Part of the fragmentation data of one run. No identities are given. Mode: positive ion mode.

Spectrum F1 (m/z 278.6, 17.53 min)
278.9, 100
204.5, 84
260.6, 78
166.6, 59
277.1, 57
148.8, 42
242.4, 12
234.8, 11
222.8, 9
112.8, 9
178.7, 8
233.3, 7
259.8, 5
194.7, 4
249.6, 4
215.0, 4
214.0, 3
200.2, 3
174.4, 2
264.7, 2
250.4, 2
261.3, 1

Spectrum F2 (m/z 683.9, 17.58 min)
428.7, 100
358.5, 35
354.8, 13
683.9, 3
357.7, 3
372.5, 3
428.1, 2
444.7, 2
460.4, 2
284.6, 2
298.5, 2
238.4, 1
268.8, 1
266.8, 1
666.5, 1

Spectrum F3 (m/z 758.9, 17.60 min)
298.5, 100
502.7, 86
428.8, 51
503.8, 25
299.5, 13
280.9, 12
429.8, 10
740.6, 10
354.8, 9
358.8, 8
282.7, 7
358.1, 7
312.5, 7
266.9, 6
414.7, 5
372.1, 5
518.7, 4
296.8, 3
284.4, 3
282.1, 3
674.3, 2
268.8, 2
357.0, 2
501.8, 2
756.8, 2
563.8, 2
267.8, 2
445.8, 1

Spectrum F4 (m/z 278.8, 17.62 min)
166.5, 100
204.6, 48
278.8, 47
148.9, 44
260.6, 28
217.9, 17
160.1, 10
122.8, 9
220.8, 8
169.2, 6
179.0, 6
233.7, 4
277.1, 3
136.6, 3
231.7, 2
251.0, 2

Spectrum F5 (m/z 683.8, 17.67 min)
428.7, 100
358.5, 41
354.8, 11
372.4, 6
460.4, 4
357.8, 3
684.0, 3
444.7, 3
284.7, 2
356.9, 2
268.7, 2
418.7, 2
666.3, 2
224.7, 2
298.2, 1
650.5, 1
370.6, 1
294.7, 1
386.5, 1

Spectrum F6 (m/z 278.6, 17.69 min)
204.4, 100
278.9, 64
148.9, 62
260.7, 46
235.9, 32
166.6, 32
243.0, 27
191.5, 26
232.5, 21
192.8, 16
98.9, 14
231.5, 13
266.3, 12
174.7, 12
217.9, 12
246.8, 10
210.7, 10
248.8, 10
149.9, 9
222.3, 8
244.9, 7
112.6, 6
182.8, 5
263.4, 5
230.4, 5
200.7, 3

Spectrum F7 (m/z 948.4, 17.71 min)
948.1, 100
787.2, 76
678.7, 51
513.0, 47
604.9, 46
775.8, 34
931.6, 32
836.8, 30
859.0, 22
810.9, 18
751.1, 18
916.1, 15
929.9, 15
850.0, 12
875.1, 8
927.2, 8
818.9, 8
802.0, 3

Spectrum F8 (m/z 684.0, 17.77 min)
428.7, 100
358.5, 26
354.8, 14
683.7, 9
357.8, 4
298.4, 4
284.7, 3
444.6, 3
460.5, 2
372.8, 2
372.1, 2
294.6, 2
268.9, 1
237.5, 1
666.2, 1
238.4, 1
356.4, 1
445.9, 1
370.9, 1

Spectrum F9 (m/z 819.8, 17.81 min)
802.0, 100
638.8, 42
686.6, 24
701.7, 21
405.1, 15
719.3, 14
712.3, 5

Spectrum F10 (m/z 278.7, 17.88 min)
166.6, 100
278.9, 89
148.9, 64
204.6, 45
260.9, 34
201.5, 12
163.8, 12
86.7, 11
242.4, 9
187.5, 7
196.8, 6
258.4, 6
122.8, 5
155.9, 5
179.7, 4
199.4, 4
236.0, 4
245.6, 4
129.6, 3
190.5, 2
180.6, 1

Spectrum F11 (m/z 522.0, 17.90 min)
409.7, 100
395.6, 37
521.8, 13
297.5, 5
351.2, 5
365.4, 4
409.0, 4
350.1, 3
221.8, 3
333.5, 2
381.4, 2
408.3, 2
503.5, 2
505.6, 1
369.5, 1
300.6, 1
337.2, 1
299.3, 1
489.9, 1
390.9, 1
371.7, 1
298.6, 1
287.8, 1
430.2, 1
508.0, 1

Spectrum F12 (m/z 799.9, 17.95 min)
799.9, 100
767.3, 84
782.2, 68
677.7, 58
738.1, 57
407.8, 56
749.7, 56
740.0, 55
761.1, 49
486.1, 45
783.4, 36
753.6, 35
518.0, 31
590.7, 27
770.5, 23
532.7, 21
769.1, 19
577.7, 19
625.4, 14
755.7, 14
612.9, 9
670.9, 8

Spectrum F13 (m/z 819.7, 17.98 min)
768.6, 100
562.4, 99
775.3, 66
443.0, 62
782.9, 39
790.4, 31
543.2, 27
597.8, 26
802.6, 25
786.9, 25
724.3, 19
801.0, 18
599.7, 14

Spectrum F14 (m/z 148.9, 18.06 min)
148.8, 100
120.8, 4
116.4, 4
85.8, 3
130.7, 3
147.2, 2
121.8, 2
129.6, 1

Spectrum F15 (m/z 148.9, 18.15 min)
148.8, 100
130.8, 6
116.4, 5
134.6, 2
85.9, 1
106.6, 1
98.9, 1
129.9, 1

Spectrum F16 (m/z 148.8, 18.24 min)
148.9, 100
106.9, 3
116.4, 2
72.8, 1
100.6, 1
130.8, 1
85.8, 1

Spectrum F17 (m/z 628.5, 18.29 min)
448.0, 100
609.3, 33
296.6, 28
414.5, 24
237.9, 18
399.9, 17
383.0, 17
443.5, 12
492.4, 10
583.8, 7
432.2, 5

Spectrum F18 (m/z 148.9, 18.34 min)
148.8, 100
130.7, 6
104.7, 3
100.6, 2
85.9, 2
116.4, 1

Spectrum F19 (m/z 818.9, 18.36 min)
327.7, 100
585.0, 39
559.7, 36
660.1, 18
651.1, 16
398.7, 14
818.9, 8
558.1, 3

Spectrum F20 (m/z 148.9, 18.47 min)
148.8, 100
85.4, 2
99.7, 1
100.8, 1
134.9, 1
116.5, 1
122.1, 1

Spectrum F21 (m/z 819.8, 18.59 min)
754.8, 100
732.1, 100
819.9, 87
494.5, 49
802.3, 43
556.9, 31
720.5, 31
741.3, 15
262.8, 12
658.2, 8

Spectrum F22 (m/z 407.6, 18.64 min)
407.4, 100
278.6, 36
389.0, 36
166.6, 29
390.7, 23
276.0, 23
399.4, 23
294.7, 16
293.5, 13
164.6, 12
259.5, 11
389.8, 11
352.1, 10
148.8, 8
256.6, 7
334.6, 7
190.5, 5
240.5, 4
260.8, 3
182.6, 2
375.7, 1

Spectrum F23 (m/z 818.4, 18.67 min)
781.2, 100
760.9, 89
772.2, 66
644.8, 53
774.9, 47
477.2, 37
799.5, 16
818.3, 6

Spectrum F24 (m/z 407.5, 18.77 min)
278.7, 100
164.7, 62
388.5, 45
145.0, 40
390.0, 34
294.4, 33
262.2, 20
306.7, 20
154.9, 19
197.7, 11
275.6, 10
212.6, 10
180.0, 9
260.5, 9
310.0, 9
148.6, 9
126.7, 8
344.9, 8
293.7, 6
332.6, 6
259.6, 5
292.8, 5
210.6, 4
354.0, 3

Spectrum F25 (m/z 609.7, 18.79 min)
354.7, 100
563.3, 38
386.5, 25
481.9, 14
488.1, 12
372.2, 10
425.0, 8

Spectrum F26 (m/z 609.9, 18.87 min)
354.7, 100
609.9, 14
284.6, 10
370.6, 10
298.5, 10
312.1, 7
386.5, 6
238.4, 5
282.7, 4
576.6, 4
592.6, 3
495.5, 3
267.1, 3
371.7, 3
384.7, 2
414.8, 2
252.7, 2
224.5, 1
268.7, 1
302.6, 1
367.4, 1

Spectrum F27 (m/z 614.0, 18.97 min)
418.2, 100
498.5, 49
610.9, 44
592.8, 36
358.7, 32
433.0, 28
576.1, 26
356.8, 20
321.1, 19
426.3, 19
468.5, 17
575.0, 17
321.7, 16
390.5, 15
436.9, 14
377.4, 13
477.0, 13
557.0, 13
529.2, 13
387.3, 12
372.8, 11
429.5, 10
260.0, 9
374.0, 8
568.6, 8
383.1, 7
391.7, 6
501.5, 5

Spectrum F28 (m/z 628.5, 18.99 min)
415.0, 100
598.1, 43
514.0, 36
386.7, 29
551.0, 25
563.9, 22
611.3, 20
511.9, 18
519.3, 13
610.7, 8

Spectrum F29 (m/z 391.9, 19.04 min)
278.6, 100
148.8, 70
260.3, 69
166.6, 32
112.5, 5
259.3, 4
162.9, 3
149.8, 3
277.7, 3
279.7, 2
180.6, 2
166.0, 2
111.7, 1

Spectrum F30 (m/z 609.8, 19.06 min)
354.7, 100
386.4, 17
609.9, 11
298.5, 10
370.7, 8
284.5, 8
268.8, 7
312.6, 6
407.9, 5
238.3, 5
414.7, 4
371.7, 4
592.4, 3
577.0, 3
365.2, 3
280.8, 3
385.3, 2
297.6, 2
446.0, 2
379.3, 2
266.8, 2
488.7, 1

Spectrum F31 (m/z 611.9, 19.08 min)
354.8, 100
356.8, 81
298.4, 53
611.8, 48
355.9, 42
284.7, 38
372.6, 38
598.8, 37
286.3, 29
584.0, 28
387.6, 25
382.8, 22
302.0, 21
299.4, 20
594.5, 20
280.8, 19
480.8, 17
238.4, 16
300.6, 15
218.1, 8
595.7, 8
401.7, 7
370.8, 6
374.3, 5

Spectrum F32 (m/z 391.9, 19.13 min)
278.6, 100
148.9, 70
260.4, 56
166.7, 30
112.6, 7
277.8, 4
259.3, 4
162.9, 3
258.7, 2
180.5, 1
257.7, 1

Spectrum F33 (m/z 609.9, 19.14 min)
354.7, 100
386.2, 38
284.3, 32
609.9, 21
298.4, 16
488.8, 8
238.3, 7
386.9, 4
280.7, 4
252.6, 3
372.2, 3
366.9, 3
576.5, 2

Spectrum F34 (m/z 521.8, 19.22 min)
409.7, 100
395.4, 47
297.4, 7
409.1, 7
515.4, 6
381.6, 6
486.2, 5
351.3, 4
392.8, 4
336.6, 4
390.7, 4
333.6, 4
268.9, 3
365.2, 3
521.8, 3
402.9, 3
511.9, 2
281.6, 2
504.7, 2
507.8, 2
239.0, 2
287.8, 2
350.4, 1
312.6, 1
300.6, 1
398.9, 1
503.9, 1
298.7, 1

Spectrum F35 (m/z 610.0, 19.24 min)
354.7, 100
609.8, 17
386.5, 16
298.5, 12
370.6, 11
284.6, 10
576.5, 8
238.5, 7
372.3, 6
592.5, 5
385.7, 3
312.6, 2
414.8, 2
280.8, 1
446.2, 1

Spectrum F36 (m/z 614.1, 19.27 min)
613.8, 100
357.8, 16
268.8, 14
574.9, 13
356.8, 12
239.1, 11
390.6, 10
217.5, 8
363.1, 8
489.1, 8
496.0, 7
387.2, 6
370.1, 6
286.8, 5
355.2, 5
358.9, 5
596.5, 4
588.2, 4
578.2, 4
597.1, 3
428.4, 3
274.7, 2

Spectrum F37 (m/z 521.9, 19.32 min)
409.6, 100
395.5, 50
522.1, 12
505.0, 9
351.1, 9
297.6, 7
299.9, 7
475.0, 7
440.9, 6
390.4, 6
508.7, 5
331.7, 5
333.3, 4
283.5, 4
503.7, 4
397.9, 4
301.2, 3
336.3, 3
476.1, 3
253.4, 3
452.9, 3
365.6, 3
205.0, 3
381.4, 3
407.5, 2
349.6, 2
502.9, 2
435.0, 2

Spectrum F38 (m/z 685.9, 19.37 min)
428.8, 100
430.8, 93
429.8, 91
358.4, 24
359.5, 22
360.3, 16
354.8, 14
461.2, 11
355.7, 8
685.8, 7
684.1, 7
446.0, 7
373.8, 6
356.8, 5
373.2, 5
462.2, 5
460.1, 5
372.1, 4
667.5, 3
490.6, 3
370.7, 3
462.9, 3
315.2, 2
390.0, 2
342.9, 2
387.4, 2
284.9, 2
240.1, 2

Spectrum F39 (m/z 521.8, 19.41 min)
409.6, 100
395.6, 23
521.9, 17
504.5, 12
462.8, 12
297.6, 11
365.5, 8
350.9, 7
333.6, 7
408.8, 7
465.0, 6
298.3, 5
301.6, 5
519.9, 4
490.5, 4
480.5, 4
394.9, 4
410.7, 4
302.9, 3
300.6, 3
331.5, 3
222.0, 3
299.2, 2
319.2, 2
279.1, 2
283.3, 2
474.6, 2
446.3, 2

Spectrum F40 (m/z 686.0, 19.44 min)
429.8, 100
430.8, 76
428.8, 72
358.4, 32
359.5, 14
356.7, 9
360.5, 9
685.9, 8
460.4, 7
354.8, 7
461.5, 7
374.6, 5
355.7, 5
372.5, 5
462.5, 5
667.5, 4
284.8, 4
446.8, 4
445.8, 3
299.3, 3
387.4, 3
444.8, 2
266.9, 2
286.6, 2
229.6, 2
269.0, 2
342.8, 2
373.7, 1

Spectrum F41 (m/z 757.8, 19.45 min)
298.5, 100
502.7, 73
428.9, 60
358.3, 22
312.4, 19
414.7, 19
297.9, 15
282.3, 13
280.8, 11
266.7, 7
758.2, 7
742.7, 5
344.2, 5
386.2, 5
354.6, 5
311.7, 5
284.6, 4
342.6, 4
534.7, 4
372.2, 3
281.5, 3
502.1, 3
378.0, 3
326.8, 3
296.9, 3
682.8, 2
340.9, 2
444.5, 2

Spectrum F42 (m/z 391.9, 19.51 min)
278.6, 100
148.9, 66
260.4, 52
166.6, 32
259.4, 11
277.9, 6
112.6, 5
258.1, 3
279.6, 2
180.6, 2
162.9, 2
149.6, 1
257.1, 1

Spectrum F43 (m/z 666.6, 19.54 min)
514.5, 100
649.6, 98
455.2, 44
667.0, 41
548.8, 27
638.7, 19
591.8, 16
460.9, 12
368.7, 11
366.4, 10
475.2, 9
462.7, 5

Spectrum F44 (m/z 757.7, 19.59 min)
298.5, 100
428.7, 39
502.7, 38
358.4, 24
282.5, 18
344.6, 14
266.8, 11
342.3, 10
757.9, 9
354.5, 6
646.0, 6
280.9, 5
312.5, 5
739.7, 4
314.8, 4
524.0, 3
238.2, 3
518.5, 3
756.1, 3
297.3, 3
555.0, 3
355.8, 3
612.9, 3
460.4, 1
456.8, 1
310.3, 1

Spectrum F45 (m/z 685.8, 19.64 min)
429.8, 100
428.8, 62
430.8, 31
358.4, 14
359.5, 11
355.1, 8
356.0, 8
360.5, 7
686.0, 6
444.8, 5
461.2, 5
651.5, 4
285.8, 4
298.7, 4
460.4, 4
356.8, 3
667.4, 3
387.2, 3
374.5, 3
284.5, 3
445.8, 3
684.1, 3
371.8, 2
386.1, 2
325.3, 1

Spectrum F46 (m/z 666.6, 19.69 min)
204.4, 100
436.7, 76
536.9, 59
366.1, 54
414.0, 36
251.9, 30
553.8, 28
466.0, 27
593.8, 19
551.1, 15
609.0, 13

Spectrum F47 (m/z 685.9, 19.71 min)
429.8, 100
428.8, 95
430.8, 85
360.5, 24
358.5, 22
359.5, 17
461.6, 12
685.9, 11
355.8, 11
372.6, 9
357.9, 8
354.9, 8
444.7, 8
374.5, 8
285.7, 6
460.3, 6
667.4, 5
356.9, 5
298.3, 4
462.8, 4
299.8, 3
371.6, 3
683.9, 3
373.6, 3
459.1, 3
284.7, 3
390.1, 3
300.8, 2

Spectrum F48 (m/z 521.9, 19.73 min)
409.6, 100
395.5, 16
522.0, 13
365.3, 11
390.7, 11
300.4, 9
308.5, 8
504.9, 7
297.4, 7
350.4, 6
349.0, 5
515.7, 4
504.1, 3
298.6, 3
311.4, 3
172.6, 3
394.5, 3
408.6, 3
507.9, 2
419.2, 2
299.4, 2
278.7, 2
397.4, 2
351.5, 2
465.2, 2
265.9, 2
378.4, 2
253.6, 2

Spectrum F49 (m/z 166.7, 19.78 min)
166.8, 100
119.8, 91
148.7, 58
120.9, 34
149.8, 9
164.9, 9
147.8, 6
163.1, 4

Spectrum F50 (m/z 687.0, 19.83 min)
430.7, 100
431.7, 78
429.6, 55
428.7, 46
360.5, 29
523.4, 21
372.7, 19
361.6, 18
356.5, 18
686.8, 15
354.4, 12
358.2, 10
528.5, 9
287.7, 9
668.4, 9
461.3, 8
268.7, 7
375.3, 7
653.8, 7
284.4, 6
388.9, 6
359.4, 5
301.5, 5
286.7, 4
270.8, 4
462.5, 4
343.0, 3
463.6, 2

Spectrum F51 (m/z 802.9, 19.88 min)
510.1, 100
752.4, 40
490.5, 35
803.0, 32
672.2, 31
413.1, 29
634.0, 24
783.8, 22
653.5, 21
546.0, 20
555.6, 19
785.1, 16
721.2, 15
793.2, 14
800.7, 8
540.9, 7
756.1, 4
614.0, 3

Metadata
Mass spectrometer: LCQ Advantage
Treatment: taurolithocholic acid (TLCA)
Run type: medium control
Dataset: Biofilm inhibitor taurolithocholic acid alters colony morphology, specialized metabolism, and virulence of Pseudomonas aeruginosa
Keywords: Bile acids, biofilms, taurolithocholic acid
